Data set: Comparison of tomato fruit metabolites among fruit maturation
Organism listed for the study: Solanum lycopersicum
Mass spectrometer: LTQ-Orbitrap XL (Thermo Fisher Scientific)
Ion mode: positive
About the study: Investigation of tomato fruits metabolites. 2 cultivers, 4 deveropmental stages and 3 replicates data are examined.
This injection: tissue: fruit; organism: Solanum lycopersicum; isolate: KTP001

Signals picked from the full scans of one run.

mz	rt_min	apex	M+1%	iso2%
327.158	68.23	4.6e4	-	-
199.303	68.26	6.7e4	-	-
235.189	68.26	3.3e4	-	-
327.129	68.43	6.6e4	-	-
327.141	68.75	4.6e4	-	-
235.184	68.78	7.7e4	-	-
578.084	68.78	3.7e4	-	-
327.135	68.82	4.2e4	-	-
235.175	68.91	6.4e4	-	-
534.937	69.01	4.1e4	-	-
199.298	69.04	5.7e4	-	-
235.170	69.04	3.8e4	-	-
327.148	69.07	4.3e4	-	-
235.176	69.20	5.6e4	-	-
577.894	69.20	3.4e4	-	-
327.143	69.24	4.9e4	-	-
577.913	69.33	3.8e4	-	-
307.991	69.33	3.7e4	-	-
327.135	69.37	3.6e4	-	-
235.184	69.46	1.2e5	-	-
235.176	69.49	7.9e4	-	-
199.291	69.49	5.2e4	-	-
199.293	69.62	6.7e4	-	-
578.170	69.62	3.6e4	-	-
327.128	69.72	4.1e4	-	-
786.601	69.75	1.9e5	47	13
378.044	69.75	3.4e4	-	-
199.294	69.79	5.0e4	-	-
535.271	69.85	6.0e4	-	-
327.148	69.85	4.2e4	-	-
577.777	70.05	3.9e4	-	-
235.176	70.21	6.6e4	-	-
811.418	70.37	7.5e4	-	-
540.612	70.37	6.0e4	-	-
235.176	70.43	5.2e4	-	-
327.146	70.43	4.6e4	-	-
199.286	70.53	5.3e4	-	-
195.088	70.56	8.4e4	-	-
327.157	70.59	5.1e4	-	-
235.184	70.76	7.9e4	-	-
